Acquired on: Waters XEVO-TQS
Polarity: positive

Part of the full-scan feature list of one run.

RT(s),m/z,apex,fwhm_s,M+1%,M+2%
564,759.915,1.8e7,25,-,-
564,759.787,1.7e7,22,-,-
564,760.875,1.0e7,13,-,-
564,516.746,9.8e6,28,-,-
564,798.639,8.5e6,28,-,-
564,474.306,8.3e6,73,-,-
567,757.867,3.6e7,19,-,-
567,757.739,3.1e7,19,-,-
567,758.059,3.1e7,19,-,-
567,757.803,3.0e7,19,-,-
567,757.931,2.9e7,19,-,-
567,757.995,2.8e7,19,-,-
567,758.123,2.8e7,19,-,-
567,758.187,2.7e7,19,-,-
567,758.699,2.6e7,19,-,-
567,759.019,2.5e7,19,-,-
567,758.571,2.5e7,19,-,-
567,758.379,2.5e7,19,-,-
567,758.955,2.5e7,19,-,-
567,758.891,2.5e7,19,-,-
567,758.251,2.5e7,19,-,-
567,757.675,2.4e7,19,-,-
567,757.611,2.4e7,19,-,-
567,758.443,2.3e7,19,-,-
567,758.507,2.3e7,22,-,-
567,758.315,2.3e7,22,-,-
567,758.827,2.2e7,22,-,-
567,759.851,2.2e7,19,-,-
567,757.547,2.1e7,19,-,-
567,759.979,2.1e7,19,-,-
567,758.635,2.1e7,19,-,-
567,758.763,2.1e7,19,-,-
567,759.083,2.1e7,22,-,-
567,759.147,2.1e7,19,-,-
567,757.483,2.0e7,13,-,-
567,760.171,1.9e7,19,-,-
567,759.339,1.9e7,19,-,-
567,759.531,1.9e7,16,-,-
567,759.275,1.8e7,19,-,-
567,759.211,1.8e7,19,-,-
567,759.659,1.8e7,19,-,-
567,760.043,1.8e7,19,-,-
567,759.595,1.8e7,16,-,-
567,759.723,1.8e7,22,-,-
567,760.299,1.7e7,13,-,-
567,760.107,1.7e7,28,-,-
567,759.403,1.7e7,16,-,-
567,760.235,1.7e7,16,-,-
567,759.467,1.6e7,16,-,-
567,760.363,1.4e7,16,-,-
567,760.427,1.2e7,16,-,-
567,760.555,1.1e7,16,-,-
567,760.619,1.1e7,13,-,-
567,798.959,8.9e6,13,-,-
567,798.767,8.8e6,13,-,-
574,831.986,1.3e7,13,-,-
574,832.114,1.2e7,13,-,-
574,542.222,1.1e7,44,-,-
574,542.542,1.1e7,22,-,-
574,542.606,9.3e6,25,-,-
574,832.178,8.5e6,13,-,-
577,831.730,1.2e7,13,-,-
577,542.478,1.2e7,32,-,-
577,832.050,1.1e7,16,-,-
577,542.286,1.1e7,41,-,-
577,542.350,1.1e7,25,-,-
577,542.158,1.0e7,22,-,-
577,831.794,9.9e6,19,-,-
577,542.030,8.9e6,16,-,-
580,570.835,1.4e7,25,-,-
580,542.414,1.0e7,35,-,-
583,570.323,2.4e7,35,-,-
583,570.387,2.3e7,32,-,-
583,570.451,2.2e7,38,-,-
583,570.259,2.2e7,38,-,-
583,570.579,2.1e7,41,-,-
583,570.643,2.1e7,41,-,-
583,570.515,2.1e7,38,-,-
583,570.067,2.0e7,32,-,-
583,570.195,2.0e7,35,-,-
583,570.707,1.9e7,35,-,-
583,570.131,1.8e7,41,-,-
583,570.771,1.5e7,54,-,-
583,569.939,1.4e7,32,-,-
583,570.963,1.4e7,16,-,-
583,571.027,1.3e7,13,-,-
583,571.347,1.3e7,22,-,-
583,570.899,1.2e7,25,-,-
583,571.283,1.2e7,32,-,-
583,571.475,1.1e7,28,-,-
583,571.155,1.1e7,19,-,-
583,571.091,1.1e7,22,-,-
583,571.603,1.1e7,13,-,-
583,569.875,1.0e7,16,-,-
583,571.667,1.0e7,19,-,-
586,570.003,1.8e7,47,-,-
586,571.219,1.3e7,13,-,-
586,571.539,1.1e7,19,-,-
586,571.411,1.1e7,19,-,-
593,752.490,8.2e6,16,-,-
599,326.498,9.8e6,19,-,-
599,562.578,9.5e6,38,-,-
602,752.362,1.1e7,165,-,-
602,610.137,1.1e7,57,-,-
602,609.753,1.0e7,117,-,-
605,609.881,1.1e7,98,-,-
605,711.334,9.6e6,25,-,-
609,754.538,1.2e7,544,-,-
609,609.817,1.2e7,95,-,-
609,754.602,1.0e7,35,-,-
612,628.315,9.5e6,63,-,-
612,533.645,8.8e6,25,-,-
612,709.477,8.3e6,32,-,-
612,528.460,8.2e6,25,-,-
615,578.708,1.2e7,674,-,-
615,820.273,1.2e7,32,-,-
615,794.351,1.1e7,28,-,-
615,820.337,1.1e7,32,-,-
615,820.593,9.8e6,32,-,-
615,562.065,9.5e6,22,-,-
615,496.326,9.2e6,35,-,-
615,534.733,8.7e6,41,-,-
618,794.222,1.2e7,22,-,-
618,820.401,1.1e7,25,-,-
618,609.945,1.1e7,123,-,-
618,794.607,1.1e7,25,-,-
618,794.478,1.0e7,25,-,-
618,808.176,1.0e7,22,-,-
618,794.670,9.6e6,19,-,-
618,609.625,9.5e6,92,-,-
621,496.390,1.3e7,70,-,-
621,794.414,1.3e7,28,-,-
621,798.063,1.2e7,180,-,-
621,460.415,1.1e7,177,-,-
621,794.543,1.1e7,25,-,-
624,606.488,1.1e7,120,-,-
624,808.688,1.1e7,19,-,-
624,606.232,1.1e7,41,-,-
624,808.432,1.1e7,22,-,-
624,820.465,1.0e7,25,-,-
624,794.286,9.4e6,13,-,-
624,711.398,8.9e6,28,-,-
624,753.770,8.6e6,66,-,-
628,808.560,1.1e7,22,-,-
628,808.368,1.1e7,28,-,-
628,808.240,1.1e7,32,-,-
628,808.496,1.0e7,19,-,-
628,496.454,9.2e6,22,-,-
631,584.021,9.9e6,28,-,-
631,797.743,8.5e6,32,-,-
634,822.513,1.4e7,41,-,-
634,822.449,1.1e7,51,-,-
634,822.321,1.1e7,28,-,-
634,621.658,1.0e7,51,-,-
634,798.575,9.7e6,89,-,-
634,622.875,8.4e6,25,-,-
637,822.193,1.2e7,32,-,-
637,822.257,1.1e7,28,-,-
637,474.050,1.1e7,168,-,-
637,610.073,1.1e7,98,-,-
637,822.385,1.0e7,44,-,-
637,610.265,9.3e6,82,-,-
637,496.198,9.2e6,57,-,-
640,540.110,1.2e7,231,-,-
640,822.577,1.1e7,25,-,-
640,562.578,1.1e7,92,-,-
640,628.379,9.3e6,28,-,-
643,606.424,1.3e7,196,-,-
643,610.201,9.4e6,60,-,-
643,473.986,9.1e6,19,-,-
643,517.898,8.5e6,51,-,-
650,610.009,1.1e7,104,-,-
650,797.999,1.1e7,142,-,-
650,609.689,1.1e7,44,-,-
650,711.334,9.9e6,57,-,-
650,460.543,9.6e6,120,-,-
650,628.507,9.2e6,101,-,-
650,562.642,8.2e6,25,-,-
653,562.065,1.0e7,47,-,-
653,711.270,9.5e6,234,-,-
653,798.639,8.9e6,22,-,-
653,583.957,8.7e6,25,-,-
653,518.026,8.3e6,60,-,-
656,518.538,1.1e7,101,-,-
656,496.262,1.1e7,120,-,-
656,797.871,1.1e7,127,-,-
656,578.772,1.0e7,51,-,-
656,528.268,9.8e6,101,-,-
656,628.635,9.2e6,25,-,-
656,446.525,8.5e6,35,-,-
659,606.552,1.1e7,108,-,-
659,622.746,9.8e6,70,-,-
659,539.982,9.0e6,25,-,-
662,798.511,1.1e7,146,-,-
662,496.070,9.3e6,28,-,-
662,488.005,8.8e6,25,-,-
662,517.962,8.3e6,38,-,-
666,797.935,1.1e7,111,-,-
666,570.067,7.6e6,16,-,-
669,460.095,1.2e7,250,-,-
